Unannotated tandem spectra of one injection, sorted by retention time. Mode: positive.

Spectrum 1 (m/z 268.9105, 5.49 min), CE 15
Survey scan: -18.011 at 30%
{133.0314, 85}, {133.9147, 70}, {134.8957, 75}, {153.8664, 61}, {155.8591, 60}, {155.8623, 89}, {166.9017, 97}, {173.8697, 100}, {188.0330, 100}, {193.8664, 70}, {207.8615, 73}, {210.8878, 97}, {225.8800, 67}, {234.8926, 82}

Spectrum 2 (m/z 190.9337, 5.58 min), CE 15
{70.9417, 47}, {80.1012, 35}, {84.9910, 51}, {85.0039, 44}, {85.0473, 40}, {115.0550, 100}, {116.9318, 70}, {135.0236, 74}, {135.0465, 35}, {147.9114, 42}, {174.0629, 49}

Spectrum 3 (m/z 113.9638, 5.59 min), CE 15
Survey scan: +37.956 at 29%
{87.6107, 100}

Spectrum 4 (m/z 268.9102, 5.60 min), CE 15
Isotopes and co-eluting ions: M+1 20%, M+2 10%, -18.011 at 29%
{110.9052, 100}, {120.0664, 49}, {132.9032, 59}, {132.9075, 49}, {139.8676, 56}, {160.1102, 87}, {171.0827, 82}, {175.9423, 92}, {182.9363, 85}, {186.8347, 46}, {187.8967, 72}, {192.8724, 46}, {198.9165, 67}, {228.8902, 64}

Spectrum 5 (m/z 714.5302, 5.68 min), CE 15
{110.0705, 36}, {113.0849, 30}, {129.1002, 27}, {170.0836, 48}, {192.0774, 31}, {192.9031, 100}, {457.1422, 49}, {583.6573, 49}, {600.0585, 46}, {626.8145, 35}, {634.1570, 30}, {640.5521, 31}, {681.6965, 61}, {708.1273, 61}

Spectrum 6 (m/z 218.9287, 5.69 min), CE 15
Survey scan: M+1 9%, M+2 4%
{115.0556, 54}, {118.9226, 30}, {120.9541, 76}, {123.8948, 34}, {128.0583, 42}, {128.0658, 30}, {131.1427, 42}, {146.0949, 70}, {151.9257, 30}, {201.0523, 46}, {202.0773, 100}, {204.0882, 52}, {204.1897, 36}, {209.8703, 38}

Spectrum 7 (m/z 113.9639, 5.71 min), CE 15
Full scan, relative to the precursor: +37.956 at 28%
{52.0428, 18}, {53.9027, 32}, {56.0132, 100}, {74.9834, 24}, {79.9851, 39}, {89.0944, 44}, {90.9941, 49}, {94.0523, 91}, {96.0257, 29}, {106.0760, 47}, {108.0478, 74}

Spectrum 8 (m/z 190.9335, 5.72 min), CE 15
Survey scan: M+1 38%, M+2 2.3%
{97.0959, 35}, {107.0505, 27}, {122.0592, 33}, {132.9062, 100}, {134.9032, 45}, {135.0440, 29}, {159.8250, 29}, {165.0705, 39}

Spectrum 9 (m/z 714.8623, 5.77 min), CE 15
{93.8750, 67}, {119.1180, 73}, {122.8619, 60}, {127.9560, 59}, {223.2693, 100}, {293.2870, 61}, {351.3381, 60}, {352.1510, 63}, {405.3831, 56}, {434.1979, 54}, {480.5319, 93}, {579.9746, 79}, {657.8912, 57}, {714.8542, 73}

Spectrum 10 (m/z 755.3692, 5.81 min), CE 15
{161.0907, 40}, {184.0787, 66}, {231.0986, 41}, {374.1825, 43}, {479.2408, 39}, {506.2399, 40}, {548.2819, 49}, {577.2581, 38}, {579.5140, 42}, {681.6672, 41}, {688.9202, 44}, {699.0018, 100}, {746.6114, 73}, {750.8588, 48}

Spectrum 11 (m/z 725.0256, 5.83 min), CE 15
{86.0970, 54}, {110.0723, 69}, {399.7138, 57}, {400.0820, 58}, {511.0056, 60}, {514.2843, 52}, {547.6943, 66}, {563.1711, 77}, {572.7471, 55}, {580.3307, 55}, {661.4196, 94}, {704.3414, 100}, {708.1020, 55}, {722.6747, 52}

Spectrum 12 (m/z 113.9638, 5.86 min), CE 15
{94.1937, 100}

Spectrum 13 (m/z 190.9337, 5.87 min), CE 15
{83.9677, 58}, {107.0497, 85}, {121.0923, 37}, {128.0204, 63}, {132.9045, 41}, {136.0472, 90}, {150.9142, 44}, {151.0713, 100}, {168.9267, 37}, {182.0509, 66}, {187.8504, 39}

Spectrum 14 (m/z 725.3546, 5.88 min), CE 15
{143.1173, 46}, {204.7942, 57}, {385.1756, 49}, {398.0765, 57}, {409.2120, 51}, {527.2702, 54}, {542.4957, 49}, {614.3167, 69}, {634.5770, 54}, {655.1057, 85}, {660.6318, 47}, {674.5736, 75}, {683.3977, 49}, {714.1044, 100}

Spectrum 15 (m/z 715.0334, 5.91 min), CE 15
{84.0808, 33}, {93.8628, 53}, {270.2328, 32}, {359.7055, 36}, {400.3897, 41}, {516.2656, 34}, {621.3176, 54}, {635.3409, 35}, {638.5726, 61}, {660.9850, 54}, {679.6860, 41}, {696.1873, 40}, {698.0068, 32}, {715.0391, 100}

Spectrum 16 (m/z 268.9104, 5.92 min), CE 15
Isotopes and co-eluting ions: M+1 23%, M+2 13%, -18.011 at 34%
{72.9387, 40}, {79.9820, 42}, {122.9527, 38}, {132.9027, 48}, {139.8664, 33}, {148.9203, 85}, {154.0863, 100}, {155.8623, 46}, {166.9308, 31}, {169.8715, 38}, {172.8712, 38}, {197.8887, 62}, {201.9618, 31}, {229.0388, 48}

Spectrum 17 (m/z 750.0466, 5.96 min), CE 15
{83.0629, 48}, {104.0567, 49}, {185.0882, 46}, {195.0808, 100}, {217.1062, 75}, {349.1559, 48}, {448.1034, 57}, {483.2724, 48}, {512.1751, 72}, {518.3011, 60}, {555.2197, 66}, {685.3541, 46}, {692.5891, 51}, {717.6130, 55}

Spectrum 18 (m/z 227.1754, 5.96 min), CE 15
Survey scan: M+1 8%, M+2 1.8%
{130.9070, 44}, {132.9040, 37}, {146.9160, 21}, {149.9025, 22}, {149.9073, 100}, {150.9143, 35}, {151.0417, 23}, {167.9187, 71}, {167.9867, 29}, {171.9775, 32}, {173.9203, 35}, {195.1006, 22}, {217.8412, 32}, {220.1891, 23}

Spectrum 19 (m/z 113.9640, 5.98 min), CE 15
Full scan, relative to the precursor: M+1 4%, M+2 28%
{56.0724, 27}, {61.9515, 25}, {69.8836, 65}, {73.0475, 27}, {85.0694, 38}, {88.8993, 27}, {89.8727, 100}, {95.9787, 38}, {99.8997, 55}, {107.0405, 56}

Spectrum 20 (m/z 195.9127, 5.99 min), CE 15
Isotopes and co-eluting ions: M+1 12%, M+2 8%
{89.9414, 36}, {110.0711, 25}, {113.9629, 44}, {115.9640, 36}, {117.9358, 29}, {130.9675, 27}, {139.9502, 100}, {140.0491, 27}, {156.0453, 67}, {156.0803, 25}, {167.0722, 91}

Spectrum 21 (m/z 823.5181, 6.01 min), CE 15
{120.0807, 100}, {175.0856, 67}, {466.7523, 47}, {493.6584, 49}, {556.6155, 74}, {568.2870, 54}, {603.6137, 62}, {642.3311, 59}, {686.3304, 61}, {696.9702, 53}, {729.6594, 83}, {747.8475, 53}, {754.7007, 75}, {786.7005, 75}

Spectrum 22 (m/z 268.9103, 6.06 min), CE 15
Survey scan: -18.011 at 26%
{72.0438, 10}, {143.1656, 100}, {148.8980, 11}, {156.0815, 16}, {167.0797, 10}, {168.0292, 24}, {171.0942, 25}, {182.9364, 13}, {188.1706, 14}, {191.9345, 13}, {198.8315, 11}, {210.8791, 32}, {216.9429, 22}, {264.8015, 17}

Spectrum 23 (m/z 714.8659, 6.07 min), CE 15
{151.0854, 32}, {267.1101, 29}, {267.1244, 40}, {384.2038, 28}, {413.2587, 49}, {418.1073, 35}, {470.0163, 48}, {491.2224, 29}, {574.4848, 59}, {622.7613, 100}, {634.8358, 47}, {645.5886, 52}, {690.0438, 63}, {699.7745, 51}

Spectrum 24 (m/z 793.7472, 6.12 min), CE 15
{110.0708, 31}, {186.0340, 20}, {738.9019, 22}, {742.5616, 19}, {759.6245, 18}, {763.5114, 25}, {766.7992, 23}, {787.8331, 18}, {788.7438, 17}, {791.9836, 16}, {792.0709, 20}, {792.1882, 18}, {792.2015, 40}, {793.7476, 100}

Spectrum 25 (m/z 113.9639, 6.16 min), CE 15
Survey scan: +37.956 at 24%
{58.0057, 100}

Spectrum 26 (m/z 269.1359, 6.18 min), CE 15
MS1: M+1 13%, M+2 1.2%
{92.9105, 36}, {95.0098, 26}, {121.9456, 27}, {146.1531, 100}, {152.0538, 27}, {167.1503, 30}, {182.1512, 26}, {187.8432, 26}, {210.8813, 28}, {213.2115, 45}, {214.0005, 26}, {230.8968, 40}, {256.7259, 34}, {269.1396, 43}

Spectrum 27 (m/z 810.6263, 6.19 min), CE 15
{84.0449, 63}, {84.0808, 66}, {86.0963, 64}, {120.0790, 63}, {120.0830, 63}, {129.1017, 54}, {136.0759, 96}, {184.0715, 96}, {752.0502, 71}, {786.4704, 51}, {796.7099, 45}, {796.8456, 54}, {802.0302, 100}, {806.6776, 62}

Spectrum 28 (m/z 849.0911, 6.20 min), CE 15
{110.0714, 79}, {120.0809, 100}, {129.1028, 82}, {136.0762, 73}, {213.0876, 47}, {763.4994, 44}, {814.0418, 48}, {832.4561, 44}, {835.9617, 55}, {840.2884, 43}, {841.5107, 50}, {844.6442, 66}, {846.3105, 71}, {847.3216, 54}

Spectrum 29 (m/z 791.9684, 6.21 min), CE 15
{84.0809, 43}, {169.0756, 44}, {370.2055, 53}, {644.7482, 44}, {707.1887, 96}, {713.5248, 100}, {713.6844, 69}, {747.5701, 63}, {751.2252, 62}, {758.6809, 58}, {773.2703, 49}, {781.9244, 61}, {783.4423, 90}, {788.4061, 53}

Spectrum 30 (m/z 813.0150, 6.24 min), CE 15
{110.0714, 42}, {120.0817, 100}, {129.1023, 51}, {136.0770, 81}, {184.0748, 45}, {216.1827, 47}, {233.9120, 42}, {602.8077, 46}, {716.5983, 40}, {765.7413, 42}, {802.2235, 55}, {808.7002, 90}, {810.2197, 41}, {810.9492, 50}

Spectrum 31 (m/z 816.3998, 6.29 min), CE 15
{87.0985, 40}, {110.0746, 62}, {120.0800, 70}, {129.1019, 44}, {184.0742, 100}, {436.1993, 36}, {497.7415, 33}, {529.7730, 41}, {664.8168, 33}, {680.6537, 32}, {716.6371, 46}, {746.1022, 83}, {749.1038, 33}, {762.7133, 32}

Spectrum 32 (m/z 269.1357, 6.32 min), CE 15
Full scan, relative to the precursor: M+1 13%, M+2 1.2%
{54.9692, 77}, {55.9176, 70}, {56.0828, 58}, {60.0353, 83}, {68.0184, 62}, {70.0312, 62}, {71.9638, 56}, {74.9086, 50}, {114.8766, 78}, {115.8706, 52}, {118.9999, 53}, {131.0862, 70}, {134.0421, 50}, {236.1352, 100}

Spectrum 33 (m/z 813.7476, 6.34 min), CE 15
{120.0830, 17}, {129.1012, 15}, {184.0737, 100}, {648.3353, 19}, {704.8907, 14}, {767.5560, 21}, {776.1231, 15}, {776.1962, 16}, {780.2882, 21}, {790.7180, 24}, {795.8518, 17}, {797.7634, 17}, {806.2693, 20}, {810.5258, 33}

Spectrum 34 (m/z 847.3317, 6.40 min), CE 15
{120.0806, 69}, {136.0767, 49}, {692.2470, 51}, {762.0496, 50}, {796.9318, 64}, {800.5946, 46}, {801.3151, 47}, {810.8743, 74}, {812.2839, 64}, {818.2292, 47}, {820.5057, 54}, {823.4285, 100}, {836.0833, 80}, {842.4152, 51}

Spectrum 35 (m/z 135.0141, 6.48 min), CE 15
{94.9681, 49}, {96.9617, 62}, {108.0043, 83}, {109.0087, 100}, {122.0890, 42}, {124.9641, 32}

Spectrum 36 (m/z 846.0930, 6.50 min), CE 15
{81.8820, 28}, {132.9557, 100}, {547.7732, 31}, {617.6183, 35}, {648.3414, 57}, {745.9029, 39}, {748.0150, 31}, {782.9661, 31}, {798.0673, 51}, {821.4247, 31}, {825.6988, 45}, {833.2817, 96}, {834.4157, 43}, {839.8057, 85}

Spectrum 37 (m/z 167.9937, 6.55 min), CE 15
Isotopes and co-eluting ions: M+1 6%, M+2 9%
{77.0377, 12}, {84.9609, 10}, {92.0504, 18}, {97.0101, 8}, {112.9582, 12}, {113.9629, 8}, {123.0157, 13}, {125.0231, 9}, {134.9474, 20}, {135.0138, 100}, {136.0212, 59}, {140.9835, 10}, {151.9630, 8}, {167.9925, 88}

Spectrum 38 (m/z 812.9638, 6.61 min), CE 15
{54.9200, 6}, {58.9825, 8}, {70.9082, 7}, {74.0861, 7}, {75.9353, 10}, {86.0969, 10}, {140.0044, 7}, {184.0739, 100}, {546.9972, 46}, {795.9810, 9}, {802.4300, 6}, {803.1935, 7}, {803.6523, 14}, {812.9729, 6}

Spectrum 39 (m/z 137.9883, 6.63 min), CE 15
{96.9610, 100}, {100.9574, 47}

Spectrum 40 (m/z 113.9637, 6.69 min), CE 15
{103.3120, 100}

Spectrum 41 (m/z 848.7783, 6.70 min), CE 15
{91.0543, 50}, {129.1030, 73}, {378.3784, 53}, {623.9144, 50}, {678.3643, 66}, {758.5211, 62}, {768.5598, 87}, {780.2839, 66}, {783.6008, 64}, {791.2595, 72}, {796.6384, 61}, {808.0738, 99}, {829.6049, 100}, {832.4370, 54}

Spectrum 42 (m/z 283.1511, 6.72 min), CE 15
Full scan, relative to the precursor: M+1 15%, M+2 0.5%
{56.0517, 18}, {60.9104, 14}, {70.0924, 16}, {71.0045, 23}, {85.8810, 38}, {85.9697, 14}, {87.0107, 31}, {98.8952, 100}, {117.8914, 38}, {133.1671, 39}, {173.8456, 23}, {254.7880, 22}, {257.7491, 11}, {283.1512, 32}

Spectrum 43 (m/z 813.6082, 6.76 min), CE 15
{86.0964, 12}, {164.0819, 3}, {184.0740, 100}, {185.0760, 9}, {240.1322, 4}, {575.2943, 3}, {581.5598, 4}, {620.2966, 4}

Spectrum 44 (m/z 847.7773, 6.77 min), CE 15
{302.1434, 52}, {436.4925, 58}, {484.7400, 48}, {516.2158, 40}, {575.2692, 41}, {660.3446, 48}, {740.3839, 55}, {745.0474, 41}, {748.6368, 40}, {791.0474, 43}, {806.3748, 45}, {823.3222, 44}, {831.6327, 67}, {832.8976, 100}

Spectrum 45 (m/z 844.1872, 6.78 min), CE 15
{56.0494, 47}, {136.0766, 100}, {218.0876, 46}, {372.6908, 78}, {415.1047, 67}, {485.2794, 96}, {542.2781, 47}, {577.2425, 69}, {630.5866, 92}, {641.8746, 74}, {693.2988, 62}, {728.1308, 47}, {812.7302, 50}, {829.4204, 73}

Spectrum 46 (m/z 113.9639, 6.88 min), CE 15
{65.0818, 59}, {83.2699, 100}, {89.6673, 100}

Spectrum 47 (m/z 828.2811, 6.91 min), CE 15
{89.0614, 11}, {168.0835, 11}, {184.0706, 14}, {623.4977, 11}, {623.5084, 12}, {630.4175, 13}, {645.4859, 100}, {646.4870, 82}, {684.7057, 13}, {741.8249, 11}, {769.4679, 14}, {769.4789, 30}, {770.4857, 16}, {786.0487, 21}

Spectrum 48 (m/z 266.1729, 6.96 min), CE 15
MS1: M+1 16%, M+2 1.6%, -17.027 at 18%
{103.0531, 36}, {132.9029, 26}, {156.8904, 100}, {166.8950, 31}, {169.0621, 26}, {174.0369, 27}, {175.0481, 28}, {183.9306, 31}, {188.0526, 49}, {197.1144, 40}, {206.8670, 33}, {215.1302, 42}, {245.7726, 31}, {266.1714, 67}

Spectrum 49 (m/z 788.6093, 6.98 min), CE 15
{86.0969, 7}, {124.9990, 7}, {184.0733, 100}, {185.0760, 11}, {788.6122, 7}

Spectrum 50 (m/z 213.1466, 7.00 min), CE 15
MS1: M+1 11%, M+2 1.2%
{54.9879, 30}, {64.9306, 22}, {70.0722, 42}, {74.0995, 40}, {83.1075, 28}, {99.0287, 100}, {115.0738, 23}, {122.9469, 52}, {129.1003, 21}, {140.9814, 22}, {155.0873, 21}, {161.8506, 23}, {168.0732, 20}, {187.0174, 21}

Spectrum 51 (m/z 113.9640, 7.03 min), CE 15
{65.7342, 100}

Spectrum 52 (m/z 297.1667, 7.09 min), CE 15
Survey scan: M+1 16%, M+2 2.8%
{53.9499, 20}, {55.9998, 19}, {70.0266, 19}, {70.0339, 30}, {74.0174, 32}, {76.9300, 29}, {78.9890, 42}, {112.1364, 88}, {115.9445, 17}, {151.1931, 17}, {238.2127, 27}, {252.9341, 17}, {286.0418, 17}, {297.1676, 100}

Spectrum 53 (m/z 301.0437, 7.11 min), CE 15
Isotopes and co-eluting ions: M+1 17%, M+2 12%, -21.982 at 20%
{90.9105, 41}, {108.0824, 41}, {140.8724, 33}, {145.9100, 48}, {165.0676, 61}, {166.9861, 61}, {167.9976, 68}, {198.1395, 60}, {199.0491, 43}, {207.9513, 38}, {219.9135, 81}, {229.7607, 100}, {261.0261, 35}, {299.1537, 43}

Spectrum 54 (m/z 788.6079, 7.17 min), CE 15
{86.0969, 11}, {124.9993, 8}, {184.0734, 100}, {185.0740, 11}, {185.0816, 4}, {788.6105, 5}

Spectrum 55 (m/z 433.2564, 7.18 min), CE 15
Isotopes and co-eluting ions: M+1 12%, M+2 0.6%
{86.0959, 51}, {118.9171, 38}, {159.0803, 37}, {162.9461, 74}, {185.9933, 36}, {223.1014, 31}, {246.8565, 44}, {259.8780, 39}, {289.7022, 32}, {369.6922, 46}, {390.9183, 39}, {413.8185, 46}, {420.7365, 100}, {433.2541, 70}

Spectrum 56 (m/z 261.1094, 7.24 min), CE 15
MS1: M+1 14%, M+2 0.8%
{106.0665, 84}, {118.8984, 53}, {121.0742, 44}, {141.0824, 53}, {150.0442, 63}, {151.9216, 86}, {151.9263, 57}, {160.0387, 100}, {164.0696, 100}, {165.9392, 60}, {199.1504, 47}, {204.1057, 77}, {204.8622, 47}, {261.1065, 88}

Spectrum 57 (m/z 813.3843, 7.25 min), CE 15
{86.0965, 10}, {124.9973, 4}, {125.0011, 8}, {184.0739, 100}, {185.0733, 4}, {185.0811, 4}

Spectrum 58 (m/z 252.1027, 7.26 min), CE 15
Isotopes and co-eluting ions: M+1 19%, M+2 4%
{112.9216, 67}, {115.0519, 47}, {119.0874, 100}, {133.9176, 86}, {148.9166, 51}, {149.0310, 67}, {150.0892, 55}, {151.9073, 51}, {159.1215, 53}, {173.9390, 51}, {182.0098, 73}, {182.0236, 57}, {235.1387, 53}, {245.8220, 57}

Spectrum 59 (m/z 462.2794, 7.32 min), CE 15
{109.1000, 4}, {171.1143, 3}, {200.1515, 3}, {201.1278, 6}, {211.1087, 3}, {241.1894, 3}, {335.1071, 4}, {337.2289, 6}, {345.2141, 3}, {404.3057, 4}, {444.8928, 3}, {445.4472, 3}, {448.1587, 4}, {462.2793, 100}

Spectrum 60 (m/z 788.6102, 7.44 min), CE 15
{86.0962, 10}, {125.0014, 7}, {184.0732, 100}, {185.0772, 9}, {788.6050, 11}

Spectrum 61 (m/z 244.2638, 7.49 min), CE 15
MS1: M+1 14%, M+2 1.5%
{105.0489, 92}, {142.9688, 42}, {159.1222, 42}, {162.9714, 44}, {171.0798, 58}, {175.0765, 78}, {189.0942, 77}, {189.1100, 100}, {191.0016, 86}, {198.0367, 42}, {202.0763, 75}, {203.0936, 58}, {231.1056, 42}, {244.2674, 61}

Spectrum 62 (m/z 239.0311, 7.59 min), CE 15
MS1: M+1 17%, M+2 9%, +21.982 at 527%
{55.0532, 13}, {94.0984, 17}, {108.0525, 11}, {124.0221, 22}, {127.0209, 14}, {156.8894, 13}, {166.9997, 12}, {167.9928, 100}, {169.0848, 11}, {169.9901, 36}, {170.0555, 16}, {173.8957, 10}, {192.0244, 15}, {222.0874, 12}

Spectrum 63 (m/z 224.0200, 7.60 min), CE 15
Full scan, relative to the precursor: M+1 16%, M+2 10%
{111.0076, 55}, {128.0575, 100}, {132.9026, 55}, {135.0815, 55}, {138.0389, 57}, {144.0828, 69}, {154.0623, 64}, {156.8910, 62}, {163.0690, 64}, {166.0936, 69}, {166.9847, 76}, {167.9897, 95}, {175.0448, 74}, {182.1064, 69}

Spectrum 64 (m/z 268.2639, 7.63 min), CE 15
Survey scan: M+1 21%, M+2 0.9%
{66.9119, 100}, {107.0868, 13}, {134.0972, 14}, {135.1157, 21}, {151.0740, 20}, {153.0593, 16}, {183.1944, 18}, {193.1035, 14}, {208.0884, 21}, {229.9867, 30}, {237.0954, 20}, {237.7825, 14}, {265.0841, 14}, {268.2664, 78}

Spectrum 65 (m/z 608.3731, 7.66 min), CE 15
{148.0622, 2}, {231.1360, 3}, {267.1561, 2}, {347.2070, 2}, {397.1807, 3}, {423.1098, 3}, {464.6721, 3}, {527.7723, 3}, {539.1848, 3}, {545.0742, 2}, {545.2314, 2}, {599.7781, 4}, {605.2725, 2}, {608.3732, 100}

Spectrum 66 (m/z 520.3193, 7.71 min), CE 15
{86.9721, 6}, {88.0213, 3}, {104.1066, 3}, {183.1167, 5}, {215.0150, 3}, {353.8040, 7}, {381.2054, 4}, {389.9693, 4}, {412.3091, 4}, {428.7113, 3}, {435.7781, 3}, {472.8543, 8}, {475.8435, 4}, {520.3226, 100}

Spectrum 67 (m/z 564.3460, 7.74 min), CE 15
{104.1067, 14}, {184.0735, 37}, {184.0785, 10}, {215.0502, 10}, {399.9583, 17}, {414.2068, 12}, {417.2384, 18}, {440.7067, 11}, {464.1775, 14}, {467.4824, 12}, {504.2154, 11}, {521.9472, 13}, {532.3832, 14}, {564.3444, 100}

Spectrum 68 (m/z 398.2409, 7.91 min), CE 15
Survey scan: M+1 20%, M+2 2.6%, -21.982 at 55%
{184.0736, 1}, {398.2412, 100}

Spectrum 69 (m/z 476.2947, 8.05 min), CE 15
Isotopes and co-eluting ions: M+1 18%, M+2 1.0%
{50.9085, 2}, {75.1072, 1}, {112.1018, 3}, {156.9209, 2}, {175.1951, 1}, {191.9085, 1}, {205.1971, 1}, {306.0549, 2}, {314.3128, 2}, {358.3439, 2}, {426.7320, 2}, {449.3319, 1}, {464.7625, 1}, {476.2950, 100}

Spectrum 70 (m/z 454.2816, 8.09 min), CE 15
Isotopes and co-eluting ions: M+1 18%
{110.1063, 2}, {122.9874, 1}, {133.0870, 1}, {145.1037, 2}, {148.8197, 3}, {167.0818, 1}, {184.0710, 1}, {226.0535, 1}, {242.0116, 1}, {249.0551, 2}, {316.1778, 1}, {316.1931, 2}, {404.3078, 2}, {454.2815, 100}

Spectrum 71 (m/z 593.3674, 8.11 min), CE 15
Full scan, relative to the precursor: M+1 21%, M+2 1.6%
{67.9536, 1}, {102.0678, 1}, {477.7114, 1}, {522.8588, 1}, {532.4182, 1}, {539.6859, 1}, {563.5552, 1}, {564.7239, 1}, {579.3588, 1}, {593.3670, 100}

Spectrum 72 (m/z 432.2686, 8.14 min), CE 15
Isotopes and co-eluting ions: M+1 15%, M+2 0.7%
{61.0125, 2}, {82.0641, 2}, {126.9771, 2}, {141.0317, 16}, {141.9973, 1}, {175.0017, 1}, {198.1500, 2}, {208.9185, 2}, {264.1542, 2}, {332.7489, 2}, {404.2838, 2}, {404.8098, 2}, {427.3189, 2}, {432.2678, 100}

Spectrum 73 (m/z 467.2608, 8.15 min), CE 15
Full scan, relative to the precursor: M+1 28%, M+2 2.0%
{86.0962, 9}, {124.9978, 5}, {125.0008, 10}, {184.0739, 100}, {185.0783, 4}, {186.0797, 4}, {412.2951, 5}, {467.2613, 42}

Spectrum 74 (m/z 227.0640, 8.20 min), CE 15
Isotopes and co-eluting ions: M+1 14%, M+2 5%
{56.9410, 54}, {95.0860, 38}, {115.9617, 56}, {128.0638, 82}, {143.0888, 67}, {145.0872, 62}, {146.0575, 44}, {149.0155, 62}, {159.1236, 38}, {181.0691, 54}, {187.9207, 87}, {191.0830, 100}, {199.0864, 49}, {200.0960, 48}

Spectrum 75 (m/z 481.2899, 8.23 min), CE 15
{89.0600, 21}, {131.0886, 13}, {301.1631, 9}, {303.3256, 11}, {341.9799, 9}, {349.8408, 9}, {373.2268, 11}, {379.0890, 12}, {424.9640, 10}, {441.2963, 8}, {444.4333, 11}, {462.1846, 10}, {463.2965, 13}, {481.2930, 100}

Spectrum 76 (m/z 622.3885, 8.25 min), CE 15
{621.4187, 4}, {622.3887, 100}, {622.4281, 1}, {622.6135, 1}, {622.7059, 4}, {622.7177, 4}, {622.8080, 1}

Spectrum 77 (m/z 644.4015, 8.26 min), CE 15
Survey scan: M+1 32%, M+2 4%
{623.0451, 1}, {644.4017, 100}

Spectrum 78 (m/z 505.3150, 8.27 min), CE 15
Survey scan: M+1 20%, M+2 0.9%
{89.0596, 1}, {147.1045, 1}, {466.9137, 1}, {486.2887, 1}, {491.2943, 1}, {498.6519, 1}, {505.3154, 100}

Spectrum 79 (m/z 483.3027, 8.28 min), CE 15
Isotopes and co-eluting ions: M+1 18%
{147.1187, 1}, {149.0965, 1}, {161.1339, 1}, {295.2954, 1}, {466.3650, 1}, {483.3021, 100}

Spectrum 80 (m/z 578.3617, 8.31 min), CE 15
{577.3929, 1}, {578.3622, 100}, {578.3963, 1}, {578.6857, 13}, {578.7924, 1}

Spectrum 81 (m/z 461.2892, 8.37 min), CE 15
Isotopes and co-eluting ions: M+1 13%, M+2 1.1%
{73.0294, 1}, {125.9860, 1}, {149.0956, 1}, {218.9910, 1}, {249.1063, 1}, {287.1875, 1}, {328.1336, 1}, {344.0587, 1}, {344.2504, 1}, {389.2280, 1}, {440.7703, 1}, {447.8003, 1}, {456.8065, 1}, {461.2902, 100}

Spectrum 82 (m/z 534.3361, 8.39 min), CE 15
{264.7649, 1}, {475.2421, 1}, {534.3356, 100}

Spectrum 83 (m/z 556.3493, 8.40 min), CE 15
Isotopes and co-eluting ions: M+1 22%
{534.6519, 1}, {534.9944, 1}, {556.3495, 100}

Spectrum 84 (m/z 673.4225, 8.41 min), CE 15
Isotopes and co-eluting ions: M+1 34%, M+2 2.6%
{67.9142, 1}, {673.4223, 100}

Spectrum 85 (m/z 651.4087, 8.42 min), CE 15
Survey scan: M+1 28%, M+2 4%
{651.4087, 100}, {651.7323, 2}

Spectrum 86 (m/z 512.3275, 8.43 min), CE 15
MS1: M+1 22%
{104.1090, 2}, {311.2587, 1}, {457.2318, 7}, {512.3230, 100}

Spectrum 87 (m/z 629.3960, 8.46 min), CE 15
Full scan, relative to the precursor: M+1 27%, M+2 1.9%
{628.3898, 1}, {629.3961, 100}

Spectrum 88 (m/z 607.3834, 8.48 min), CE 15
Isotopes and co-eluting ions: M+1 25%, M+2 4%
{607.3831, 100}, {607.7137, 1}

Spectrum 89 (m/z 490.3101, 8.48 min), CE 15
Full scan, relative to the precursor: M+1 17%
{86.0965, 3}, {104.1089, 2}, {125.0002, 2}, {184.0735, 13}, {311.2572, 1}, {476.3115, 2}, {476.3198, 1}, {490.3103, 100}

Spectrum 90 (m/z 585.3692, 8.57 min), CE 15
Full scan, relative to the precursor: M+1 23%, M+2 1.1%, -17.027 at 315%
{584.3573, 1}, {584.8618, 1}, {585.3698, 100}

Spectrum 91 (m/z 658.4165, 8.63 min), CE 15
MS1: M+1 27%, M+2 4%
{542.3192, 1}, {658.4163, 100}

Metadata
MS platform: Waters SYNAPT G2-S
